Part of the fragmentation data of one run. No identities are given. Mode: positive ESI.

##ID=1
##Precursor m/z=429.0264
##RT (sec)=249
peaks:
99.046;36 / 101.005;33 / 111.016;33 / 129.018;59 / 130.027;34 / 132.990;40 / 136.060;35 / 138.996;61
139.010;45 / 146.054;33 / 147.028;54 / 164.991;46 / 177.950;32 / 188.984;52 / 195.031;37 / 206.999;43
215.015;34 / 218.981;39 / 234.990;84 / 236.999;100 / 240.047;65 / 241.130;35 / 252.993;35 / 345.005;43
348.193;37 / 364.995;47 / 380.997;33 / 409.036;35
//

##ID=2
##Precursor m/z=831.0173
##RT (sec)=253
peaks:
129.019;76 / 163.198;52 / 208.964;38 / 214.048;37 / 290.940;63 / 309.047;44 / 327.974;40 / 344.995;38
374.976;45 / 392.976;45 / 394.974;46 / 404.994;51 / 409.946;37 / 422.965;100 / 443.940;63 / 444.991;39
446.968;72 / 464.965;57 / 520.971;55 / 520.978;67 / 552.044;42 / 606.968;50 / 623.030;40 / 638.986;50
639.991;53 / 641.995;43 / 642.990;87 / 661.008;38
//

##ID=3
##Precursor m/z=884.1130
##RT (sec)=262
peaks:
175.022;14 / 193.037;15 / 203.006;15 / 210.058;15 / 212.010;24 / 215.027;16 / 216.057;20 / 221.013;13
308.020;100 / 310.025;18 / 337.056;13 / 361.951;18 / 404.037;62 / 407.032;14 / 489.537;15 / 498.083;15
498.136;16 / 498.504;13 / 500.043;56 / 500.113;13 / 500.548;20 / 501.057;16 / 546.559;14 / 596.996;16
597.106;13 / 641.546;14 / 692.020;15 / 843.985;20
//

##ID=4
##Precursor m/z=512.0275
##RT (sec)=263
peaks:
54.007;42 / 129.014;36 / 144.002;45 / 157.016;54 / 163.043;33 / 176.024;38 / 181.046;35 / 194.024;54
199.983;50 / 204.877;34 / 223.126;44 / 225.004;33 / 226.022;54 / 228.988;42 / 232.993;52 / 250.117;42
262.190;38 / 303.989;50 / 317.052;100 / 319.011;50 / 320.004;42 / 320.039;36 / 323.856;44 / 330.767;35
335.977;42 / 353.957;39 / 363.152;37 / 447.938;37
//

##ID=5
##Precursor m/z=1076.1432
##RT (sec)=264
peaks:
207.854;18 / 212.007;21 / 213.014;24 / 215.015;26 / 273.229;20 / 294.106;18 / 308.018;100 / 308.355;20
310.019;23 / 312.022;18 / 404.027;27 / 404.057;20 / 404.089;19 / 407.033;33 / 433.169;18 / 434.151;29
496.460;20 / 500.041;51 / 500.091;23 / 500.540;18 / 502.049;19 / 596.063;50 / 596.572;50 / 597.560;20
689.031;20 / 692.570;36 / 694.470;23 / 840.032;21
//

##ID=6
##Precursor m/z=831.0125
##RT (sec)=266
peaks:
157.006;21 / 175.026;20 / 234.985;22 / 239.226;19 / 258.047;21 / 260.940;24 / 266.969;26 / 293.098;19
312.978;35 / 358.973;20 / 366.993;22 / 409.011;26 / 427.025;27 / 430.994;40 / 444.181;28 / 444.981;22
446.001;22 / 446.977;58 / 450.967;59 / 492.017;20 / 540.033;21 / 542.953;20 / 624.626;25 / 637.022;61
638.990;100 / 639.064;20 / 641.007;20 / 642.986;33
//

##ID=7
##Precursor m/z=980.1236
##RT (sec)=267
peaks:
212.014;24 / 215.024;22 / 308.020;100 / 309.019;29 / 310.016;25 / 372.690;23 / 385.054;34 / 404.047;22
405.029;22 / 409.015;32 / 409.041;22 / 410.006;27 / 423.010;24 / 500.039;49 / 500.527;25 / 500.563;36
501.049;72 / 501.560;22 / 515.129;26 / 596.048;48 / 596.097;23 / 598.078;36 / 614.129;28 / 692.951;32
693.066;22 / 694.093;22 / 718.123;30 / 793.052;24
//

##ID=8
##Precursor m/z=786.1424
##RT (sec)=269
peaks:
139.005;11 / 147.030;10 / 175.023;8 / 189.000;7 / 191.001;7 / 193.038;8 / 197.033;7 / 211.045;7
212.008;50 / 213.020;8 / 221.014;13 / 222.019;7 / 239.038;8 / 301.040;7 / 303.017;13 / 308.023;100
309.027;13 / 310.004;7 / 371.007;12 / 389.027;16 / 404.031;58 / 404.990;9 / 407.032;29 / 423.008;7
444.801;7 / 500.027;11 / 503.940;7 / 599.059;15
//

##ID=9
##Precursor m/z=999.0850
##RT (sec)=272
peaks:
248.986;24 / 251.799;36 / 294.103;29 / 321.834;24 / 327.002;28 / 335.991;28 / 339.664;32 / 361.346;28
404.029;35 / 407.043;28 / 407.096;35 / 423.007;100 / 423.997;25 / 444.998;25 / 518.049;28 / 519.021;25
519.498;26 / 615.030;70 / 615.551;26 / 616.034;74 / 617.026;47 / 619.033;26 / 619.530;29 / 620.062;28
621.043;27 / 639.991;25 / 716.520;35 / 808.974;25
//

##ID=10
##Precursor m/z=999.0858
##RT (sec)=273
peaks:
215.014;24 / 230.979;21 / 243.027;19 / 319.004;20 / 326.995;26 / 335.988;21 / 412.975;22 / 421.827;25
423.003;47 / 423.993;21 / 427.000;22 / 427.107;22 / 437.006;21 / 487.182;20 / 505.034;21 / 519.004;22
519.036;21 / 519.537;21 / 520.034;26 / 614.036;21 / 615.035;100 / 615.087;28 / 616.014;19 / 617.023;19
618.108;22 / 619.097;43 / 621.043;21 / 807.054;24
//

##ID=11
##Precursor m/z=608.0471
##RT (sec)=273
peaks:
142.055;31 / 157.014;40 / 163.078;33 / 175.024;60 / 176.048;33 / 180.089;46 / 189.074;38 / 193.036;100
216.060;34 / 219.075;33 / 223.988;32 / 231.997;51 / 319.003;41 / 320.085;38 / 328.004;40 / 340.985;34
344.958;33 / 385.072;39 / 409.032;34 / 413.060;36 / 414.077;33 / 415.018;58 / 416.019;58 / 416.056;48
441.018;39 / 446.960;35 / 450.979;36 / 537.103;40
//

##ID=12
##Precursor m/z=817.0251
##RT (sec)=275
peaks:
56.989;14 / 175.020;37 / 215.021;14 / 225.028;15 / 248.099;17 / 251.080;14 / 256.964;14 / 293.096;100
303.316;14 / 323.023;15 / 337.985;14 / 355.988;15 / 356.986;15 / 375.984;14 / 385.059;36 / 409.012;18
412.980;33 / 414.965;14 / 430.033;14 / 430.989;48 / 433.058;15 / 448.972;17 / 496.925;17 / 518.928;14
529.994;23 / 530.995;14 / 534.015;17 / 623.020;28
//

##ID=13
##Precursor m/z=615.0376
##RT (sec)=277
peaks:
142.997;11 / 175.019;14 / 178.975;10 / 186.994;18 / 187.952;10 / 189.000;16 / 195.006;9 / 206.990;15
215.001;15 / 230.982;10 / 239.986;27 / 248.994;26 / 326.997;25 / 327.035;12 / 328.039;10 / 335.995;11
337.008;11 / 361.004;10 / 393.341;11 / 405.002;10 / 409.010;10 / 423.007;100 / 423.076;13 / 423.514;13
424.008;32 / 425.004;13 / 426.032;14 / 426.508;10
//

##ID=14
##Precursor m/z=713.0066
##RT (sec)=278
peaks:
161.016;10 / 177.007;10 / 187.983;10 / 203.998;18 / 230.979;30 / 239.985;30 / 248.993;32 / 249.985;13
253.759;12 / 284.009;10 / 291.015;10 / 293.006;14 / 296.983;12 / 305.325;12 / 317.079;11 / 326.990;17
335.996;16 / 346.971;19 / 404.995;11 / 409.007;11 / 423.010;100 / 423.509;46 / 424.012;15 / 424.510;19
425.009;16 / 464.961;16 / 519.020;13 / 520.966;18
//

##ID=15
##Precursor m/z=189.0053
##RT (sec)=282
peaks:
96.995;32 / 111.007;40 / 128.035;47 / 131.050;39 / 139.001;100 / 142.046;46 / 142.090;41 / 145.047;33
146.021;24 / 147.027;51 / 156.041;28 / 156.996;55 / 186.991;35 / 187.069;15
//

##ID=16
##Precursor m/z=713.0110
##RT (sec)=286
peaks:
171.998;6 / 175.022;7 / 182.991;6 / 195.003;5 / 198.997;6 / 203.996;7 / 206.003;5 / 230.982;14
231.024;5 / 231.094;7 / 231.983;6 / 239.987;20 / 244.996;5 / 248.991;15 / 249.992;5 / 257.995;6
306.985;5 / 326.992;25 / 335.999;8 / 346.956;7 / 405.005;5 / 423.008;100 / 423.507;36 / 424.007;22
424.513;7 / 427.518;6 / 519.020;9 / 520.971;19
//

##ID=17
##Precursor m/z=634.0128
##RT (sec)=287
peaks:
87.972;23 / 146.964;25 / 156.959;26 / 160.003;23 / 176.016;30 / 193.033;36 / 229.009;71 / 247.014;24
248.027;25 / 263.057;23 / 278.928;26 / 298.089;23 / 301.114;25 / 311.983;23 / 318.160;29 / 334.975;24
345.028;31 / 347.040;28 / 347.960;29 / 350.045;28 / 364.969;25 / 378.967;25 / 436.046;27 / 438.977;61
439.980;39 / 440.976;100 / 441.993;31 / 442.974;47
//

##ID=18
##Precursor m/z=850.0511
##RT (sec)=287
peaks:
193.037;45 / 215.009;50 / 290.991;43 / 348.958;36 / 398.452;43 / 402.771;36 / 411.009;38 / 416.969;45
433.983;48 / 446.954;45 / 446.982;35 / 461.798;36 / 462.944;41 / 464.959;100 / 465.510;38 / 465.954;41
471.991;39 / 502.196;39 / 523.963;32 / 565.562;34 / 656.995;49 / 658.483;34 / 660.027;39 / 661.993;42
679.020;36 / 808.000;95 / 808.988;48 / 850.054;70
//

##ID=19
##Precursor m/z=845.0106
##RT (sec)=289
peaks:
153.928;36 / 175.030;50 / 215.019;71 / 300.928;33 / 305.992;41 / 308.013;35 / 346.015;35 / 369.156;42
376.038;60 / 385.060;42 / 407.353;52 / 434.980;38 / 446.947;81 / 460.538;43 / 462.995;34 / 464.964;46
479.079;52 / 483.048;44 / 511.018;39 / 530.007;34 / 555.006;37 / 555.994;39 / 558.980;64 / 559.074;34
562.083;35 / 639.020;35 / 656.985;100 / 664.026;43
//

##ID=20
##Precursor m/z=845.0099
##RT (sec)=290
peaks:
160.061;32 / 215.018;51 / 306.964;28 / 363.008;32 / 399.012;32 / 408.847;29 / 412.070;41 / 425.182;30
432.971;30 / 437.963;42 / 442.975;30 / 456.995;40 / 461.948;34 / 462.144;34 / 464.967;100 / 498.123;34
511.045;33 / 524.013;30 / 556.074;29 / 560.637;33 / 560.957;30 / 601.546;30 / 652.532;36 / 652.978;32
656.984;44 / 675.986;34 / 713.012;29 / 807.994;85
//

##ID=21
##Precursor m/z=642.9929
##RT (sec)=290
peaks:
212.011;90 / 213.034;63 / 215.024;77 / 226.049;70 / 247.045;81 / 253.016;81 / 262.046;69 / 294.137;81
308.020;71 / 308.051;64 / 349.038;67 / 350.945;73 / 352.056;71 / 352.922;93 / 353.060;69 / 355.024;71
357.032;93 / 360.013;69 / 366.978;66 / 402.053;84 / 420.215;66 / 437.963;67 / 447.464;70 / 447.531;81
447.982;64 / 451.173;100 / 453.533;81 / 547.736;66
//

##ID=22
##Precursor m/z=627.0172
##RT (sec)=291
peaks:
172.996;22 / 198.997;21 / 226.049;20 / 238.973;22 / 239.977;25 / 293.970;21 / 306.970;23 / 334.967;23
335.678;26 / 337.977;20 / 339.979;20 / 341.064;22 / 341.999;20 / 343.040;21 / 347.978;21 / 419.262;23
424.088;20 / 430.982;20 / 431.990;34 / 432.072;25 / 432.501;20 / 432.995;33 / 434.049;20 / 435.146;21
437.058;21 / 437.189;20 / 438.982;100 / 480.904;22
//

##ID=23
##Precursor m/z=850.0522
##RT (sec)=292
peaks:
193.031;60 / 216.022;30 / 267.130;30 / 319.029;29 / 327.009;29 / 375.013;33 / 447.959;34 / 459.451;29
466.968;79 / 468.975;34 / 483.961;32 / 493.907;33 / 519.043;29 / 560.910;29 / 562.064;34 / 565.723;31
576.276;36 / 639.028;30 / 654.489;29 / 654.621;30 / 656.946;29 / 656.994;59 / 657.048;40 / 657.993;28
659.979;30 / 808.010;100 / 809.004;70 / 850.042;68
//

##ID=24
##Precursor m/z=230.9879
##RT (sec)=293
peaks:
106.991;35 / 111.003;33 / 116.073;35 / 123.001;38 / 124.952;37 / 134.005;34 / 140.029;43 / 140.987;42
142.036;32 / 144.013;65 / 153.010;63 / 154.018;31 / 156.999;43 / 157.999;31 / 165.995;61 / 167.997;39
170.964;31 / 172.988;36 / 176.014;80 / 177.015;87 / 180.000;42 / 180.065;33 / 184.125;32 / 189.005;100
191.001;76 / 198.000;37 / 198.019;52 / 212.010;41
//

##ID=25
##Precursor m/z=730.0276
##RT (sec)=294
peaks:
208.976;41 / 266.997;36 / 304.988;46 / 345.970;36 / 346.005;45 / 347.008;39 / 347.955;46 / 356.966;39
363.980;79 / 373.989;35 / 409.012;60 / 417.066;36 / 425.974;48 / 433.994;46 / 436.994;38 / 440.013;41
442.488;42 / 442.983;55 / 444.148;50 / 451.004;36 / 451.496;46 / 451.991;40 / 454.003;40 / 531.510;47
537.615;39 / 537.988;100 / 538.047;67 / 538.500;70
//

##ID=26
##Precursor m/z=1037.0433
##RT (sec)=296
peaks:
210.057;25 / 215.018;45 / 332.716;20 / 385.310;25 / 423.024;23 / 459.166;22 / 460.953;63 / 461.119;21
461.950;27 / 462.947;22 / 463.942;22 / 463.972;25 / 467.026;22 / 470.384;21 / 478.960;90 / 479.962;38
550.028;20 / 651.984;20 / 652.979;100 / 653.473;20 / 653.513;23 / 653.987;42 / 655.528;26 / 750.974;21
752.992;21 / 844.999;97 / 845.062;25 / 845.999;27
//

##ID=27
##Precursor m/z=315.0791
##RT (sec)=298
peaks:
90.009;17 / 105.989;23 / 114.053;28 / 124.041;29 / 124.993;24 / 139.098;24 / 153.038;27 / 158.988;22
162.052;27 / 174.057;19 / 176.080;17 / 180.824;21 / 182.158;33 / 183.074;23 / 190.954;22 / 194.038;17
212.014;31 / 231.802;17 / 239.180;28 / 255.019;23 / 256.074;19 / 265.897;30 / 266.970;26 / 269.110;18
283.965;31 / 294.994;18 / 298.100;18 / 315.079;100
//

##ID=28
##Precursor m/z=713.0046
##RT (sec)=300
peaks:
186.990;5 / 213.002;4 / 230.983;11 / 239.987;20 / 248.990;7 / 267.004;4 / 282.003;5 / 317.016;6
326.995;9 / 328.012;6 / 335.999;11 / 336.993;4 / 346.959;8 / 364.969;4 / 404.994;3 / 423.008;100
423.507;39 / 424.013;9 / 424.510;5 / 425.001;9 / 426.006;5 / 519.022;9 / 520.969;12 / 521.517;4
521.982;6 / 522.987;4 / 523.517;5 / 524.022;5
//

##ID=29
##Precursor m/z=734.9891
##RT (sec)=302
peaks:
193.026;39 / 239.980;40 / 248.109;38 / 275.951;38 / 325.974;42 / 344.988;40 / 349.051;48 / 351.988;42
354.039;39 / 367.977;38 / 423.026;59 / 435.980;38 / 443.983;40 / 444.994;44 / 446.997;40 / 450.008;65
450.996;41 / 499.060;41 / 531.006;38 / 531.500;43 / 539.004;43 / 539.990;38 / 541.989;58 / 544.509;38
545.976;100 / 546.490;60 / 546.961;61 / 546.988;47
//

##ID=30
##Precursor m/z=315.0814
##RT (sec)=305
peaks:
123.058;27 / 124.989;70 / 142.999;44 / 180.095;45 / 181.876;33 / 204.965;22 / 208.117;29 / 215.010;25
217.812;27 / 219.002;29 / 223.031;39 / 224.971;23 / 225.085;24 / 225.106;28 / 230.955;24 / 231.980;24
232.119;26 / 248.997;42 / 276.946;22 / 276.989;28 / 280.092;23 / 281.077;30 / 284.992;27 / 286.975;21
312.992;23 / 313.136;21 / 313.281;25 / 315.080;100
//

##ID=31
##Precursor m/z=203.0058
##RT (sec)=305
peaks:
103.026;40 / 108.960;28 / 110.010;30 / 112.003;39 / 122.975;32 / 125.003;35 / 135.015;32 / 140.005;32
142.078;32 / 143.007;42 / 143.030;34 / 144.067;25 / 145.035;28 / 149.007;100 / 151.003;27 / 156.021;29
158.004;34 / 160.013;36 / 162.021;26 / 162.972;33 / 163.000;43 / 170.006;40 / 172.011;40 / 176.022;36
181.008;44 / 182.011;36 / 185.070;25 / 201.030;29
//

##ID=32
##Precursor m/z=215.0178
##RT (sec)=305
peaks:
52.011;4 / 76.071;4 / 92.992;4 / 107.059;4 / 108.046;4 / 108.985;4 / 115.008;4 / 132.023;5
135.006;4 / 138.031;4 / 141.013;5 / 141.042;4 / 144.007;4 / 145.006;5 / 147.022;4 / 147.928;4
149.981;4 / 151.989;4 / 156.995;12 / 157.034;4 / 157.995;4 / 167.010;4 / 169.011;4 / 180.012;5
180.998;4 / 197.006;6 / 198.979;4 / 215.017;100
//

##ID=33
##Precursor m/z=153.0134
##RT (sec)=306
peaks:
81.976;11 / 110.999;84 / 112.003;71 / 113.964;79 / 115.996;82 / 116.930;93 / 119.020;89 / 120.003;71
120.057;45 / 124.954;23 / 124.998;73 / 126.059;95 / 126.969;64 / 134.001;75 / 134.955;57 / 138.057;98
140.990;59 / 143.016;100 / 144.975;98
//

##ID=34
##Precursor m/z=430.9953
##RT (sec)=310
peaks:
125.007;18 / 128.038;16 / 132.989;59 / 165.014;22 / 176.978;17 / 176.997;20 / 198.005;22 / 205.222;18
221.108;21 / 235.046;21 / 236.997;100 / 237.036;17 / 237.099;22 / 238.964;20 / 240.022;21 / 240.097;27
257.013;18 / 270.050;18 / 279.157;19 / 295.988;19 / 332.897;24 / 334.974;29 / 335.001;24 / 335.977;21
381.005;17 / 387.976;17 / 422.906;19 / 429.144;17
//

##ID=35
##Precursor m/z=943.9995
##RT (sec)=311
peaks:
153.134;46 / 215.014;86 / 215.033;43 / 327.085;34 / 348.981;43 / 372.902;45 / 376.979;36 / 407.037;41
442.983;40 / 460.961;63 / 462.940;55 / 469.957;53 / 477.431;35 / 556.600;38 / 556.949;49 / 559.498;35
576.940;34 / 588.156;33 / 609.968;37 / 622.938;41 / 652.995;100 / 655.507;44 / 657.984;36 / 658.989;36
707.009;39 / 750.941;59 / 752.033;34 / 943.996;70
//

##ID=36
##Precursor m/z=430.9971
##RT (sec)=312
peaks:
121.993;26 / 156.991;23 / 166.987;27 / 169.100;21 / 169.196;27 / 197.005;21 / 203.097;22 / 213.040;21
214.057;22 / 215.017;21 / 217.099;21 / 223.007;20 / 229.070;23 / 236.998;100 / 237.164;22 / 237.998;21
239.017;20 / 240.078;23 / 241.075;26 / 247.965;25 / 311.124;29 / 318.948;21 / 334.037;27 / 334.975;21
352.933;31 / 368.121;23 / 410.018;25 / 416.109;25
//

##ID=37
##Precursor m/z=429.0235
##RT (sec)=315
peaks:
125.034;50 / 133.968;25 / 139.014;24 / 142.978;22 / 144.992;26 / 154.995;23 / 158.996;28 / 163.953;26
164.030;25 / 176.968;26 / 177.987;31 / 189.055;24 / 190.990;24 / 197.089;25 / 207.023;24 / 215.005;25
215.026;24 / 234.982;32 / 236.997;100 / 237.096;29 / 238.007;23 / 238.974;32 / 243.064;31 / 246.065;22
265.006;25 / 409.000;29 / 423.003;28 / 427.106;24
//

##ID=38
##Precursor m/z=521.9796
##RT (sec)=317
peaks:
152.989;14 / 156.974;16 / 170.007;14 / 170.998;14 / 182.985;16 / 187.983;16 / 196.977;15 / 205.989;50
213.000;13 / 214.095;14 / 215.021;29 / 234.047;14 / 248.993;26 / 261.065;14 / 293.017;18 / 304.992;15
326.994;100 / 328.003;33 / 328.032;15 / 328.987;24 / 336.000;73 / 337.001;27 / 338.012;14 / 370.969;13
423.004;61 / 424.011;18 / 427.979;15 / 498.483;14
//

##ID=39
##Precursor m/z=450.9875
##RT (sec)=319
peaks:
122.028;43 / 162.074;46 / 168.090;37 / 198.016;45 / 211.056;45 / 212.016;100 / 225.983;41 / 237.920;34
257.051;43 / 260.971;55 / 261.078;34 / 262.026;34 / 265.987;44 / 266.925;37 / 291.008;40 / 308.034;42
317.979;43 / 326.984;41 / 351.082;34 / 356.014;38 / 356.984;36 / 359.014;47 / 413.973;42 / 415.970;38
420.459;42 / 426.474;39 / 430.001;37 / 449.464;37
//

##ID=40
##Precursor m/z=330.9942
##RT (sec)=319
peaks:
132.985;40 / 139.007;31 / 139.054;32 / 141.068;32 / 144.944;28 / 182.082;28 / 194.989;28 / 203.003;29
204.977;31 / 208.091;29 / 215.027;29 / 233.014;56 / 238.067;28 / 239.970;38 / 241.980;34 / 244.144;30
248.058;28 / 248.963;87 / 266.975;100 / 269.070;28 / 270.092;36 / 276.965;28 / 284.980;99 / 286.995;28
290.015;29 / 290.987;33 / 294.079;32 / 312.979;46
//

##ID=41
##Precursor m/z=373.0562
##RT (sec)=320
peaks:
124.992;20 / 130.055;20 / 132.021;24 / 136.076;40 / 156.038;21 / 160.982;22 / 162.989;25 / 165.055;21
165.988;23 / 178.973;21 / 182.078;100 / 183.079;19 / 184.073;25 / 186.990;37 / 189.000;25 / 192.049;22
203.006;20 / 218.978;24 / 230.981;38 / 239.984;25 / 247.088;21 / 274.987;20 / 277.031;40 / 324.056;21
326.657;19 / 326.992;65 / 335.994;51 / 344.150;19
//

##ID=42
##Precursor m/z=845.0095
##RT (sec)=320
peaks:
192.044;32 / 215.016;63 / 216.013;35 / 279.955;31 / 308.980;33 / 314.961;34 / 358.001;37 / 427.124;39
448.967;41 / 458.982;45 / 460.960;65 / 462.790;33 / 464.968;38 / 469.950;47 / 470.465;33 / 553.484;40
637.001;32 / 649.017;34 / 652.981;59 / 653.466;40 / 653.480;33 / 654.458;33 / 654.519;35 / 655.043;33
655.988;36 / 656.505;33 / 699.468;43 / 807.997;100
//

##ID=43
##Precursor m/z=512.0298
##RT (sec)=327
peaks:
129.021;31 / 139.007;53 / 147.026;50 / 175.018;31 / 175.039;32 / 182.005;31 / 183.002;34 / 186.005;31
188.001;32 / 197.000;33 / 198.000;40 / 223.016;31 / 231.997;33 / 245.980;38 / 247.780;36 / 254.007;33
308.024;35 / 319.004;100 / 320.007;79 / 321.221;33 / 323.073;34 / 329.001;31 / 415.008;33 / 416.145;33
416.746;34 / 423.002;99 / 424.019;36 / 426.044;31
//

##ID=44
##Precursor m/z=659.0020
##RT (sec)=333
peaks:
172.123;56 / 195.040;44 / 214.077;44 / 253.114;44 / 272.064;43 / 312.141;48 / 320.003;51 / 325.982;46
331.071;45 / 341.790;44 / 368.068;44 / 370.028;100 / 373.009;54 / 375.984;46 / 391.946;70 / 409.004;45
425.006;54 / 455.967;43 / 465.125;45 / 465.549;52 / 466.036;50 / 466.068;57 / 469.143;44 / 471.501;52
471.990;44 / 505.911;54 / 518.004;45 / 621.014;51
//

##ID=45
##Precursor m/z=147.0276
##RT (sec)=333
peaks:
95.008;27 / 97.987;38 / 101.113;46 / 102.089;41 / 106.964;49 / 106.997;46 / 108.015;52 / 109.086;44
111.005;61 / 113.000;54 / 116.005;100 / 116.977;32 / 120.992;31 / 121.844;19 / 123.014;53 / 124.973;48
125.990;41 / 126.974;33 / 129.019;65 / 133.980;45 / 134.005;42 / 134.937;25 / 140.985;38 / 141.004;32
142.985;41 / 143.009;44 / 144.982;33
//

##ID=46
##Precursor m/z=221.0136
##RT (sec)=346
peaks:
80.093;32 / 105.074;43 / 110.068;35 / 113.034;37 / 116.949;37 / 141.101;36 / 156.200;35 / 157.057;38
158.983;33 / 162.064;37 / 164.983;35 / 167.018;45 / 173.986;41 / 175.029;43 / 176.076;43 / 176.983;33
177.003;37 / 178.976;63 / 180.000;33 / 183.990;42 / 184.984;41 / 186.985;35 / 187.015;37 / 187.986;37
189.003;100 / 191.012;87 / 198.009;62 / 212.005;37
//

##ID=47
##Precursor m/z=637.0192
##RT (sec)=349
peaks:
184.973;34 / 206.962;34 / 215.016;73 / 231.100;26 / 239.989;29 / 303.961;27 / 308.045;27 / 312.036;33
363.975;29 / 377.764;32 / 382.462;27 / 427.022;26 / 441.983;46 / 442.055;33 / 442.484;44 / 442.887;35
442.962;39 / 443.486;28 / 444.991;37 / 445.045;42 / 447.532;27 / 451.000;100 / 451.975;27 / 452.987;27
466.996;29 / 481.005;32 / 482.454;30 / 538.492;32
//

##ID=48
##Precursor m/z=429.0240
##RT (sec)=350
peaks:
97.029;36 / 132.984;51 / 160.156;36 / 176.941;31 / 188.981;31 / 190.071;38 / 202.978;36 / 215.004;36
234.017;40 / 234.045;34 / 236.998;100 / 238.974;38 / 239.128;32 / 240.042;39 / 247.915;39 / 270.031;44
272.015;31 / 325.067;38 / 326.995;33 / 330.156;31 / 336.083;35 / 336.152;31 / 356.044;36 / 363.998;33
369.000;35 / 382.968;33 / 414.690;40 / 427.167;42
//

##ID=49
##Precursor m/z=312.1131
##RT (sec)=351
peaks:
124.038;23 / 128.070;23 / 129.023;23 / 133.068;24 / 134.063;23 / 139.007;24 / 139.058;22 / 155.999;28
156.076;20 / 168.001;23 / 176.072;20 / 184.069;22 / 204.974;23 / 214.011;21 / 219.026;21 / 225.011;22
230.949;20 / 240.779;22 / 248.037;25 / 248.116;21 / 248.984;24 / 266.970;23 / 276.090;100 / 276.131;20
276.913;20 / 292.139;20 / 294.102;57 / 295.107;21
//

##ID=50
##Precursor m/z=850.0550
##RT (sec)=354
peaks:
211.048;28 / 215.011;26 / 230.985;23 / 231.036;27 / 258.953;24 / 387.984;25 / 426.962;22 / 464.961;48
467.017;25 / 469.048;24 / 477.987;33 / 503.155;29 / 513.060;23 / 560.556;25 / 561.017;23 / 566.930;23
638.987;46 / 640.096;27 / 646.512;31 / 648.044;24 / 657.055;24 / 658.990;40 / 659.514;26 / 725.924;25
807.998;100 / 808.114;25 / 809.009;27 / 850.053;45
//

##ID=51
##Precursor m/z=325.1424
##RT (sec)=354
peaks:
124.990;40 / 125.065;37 / 132.049;41 / 132.079;47 / 133.019;37 / 135.969;44 / 139.047;39 / 142.088;42
145.016;52 / 145.109;43 / 162.989;42 / 164.974;37 / 168.013;44 / 172.988;50 / 176.119;45 / 182.988;50
196.987;40 / 212.006;38 / 215.082;39 / 230.995;50 / 239.933;44 / 239.982;100 / 248.989;67 / 276.989;66
291.110;40 / 294.987;46 / 307.127;50 / 323.119;63
//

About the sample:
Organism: Mus musculus
Mass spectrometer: maXis
Material: feces
Project: Autism MIA mouse model 20140808
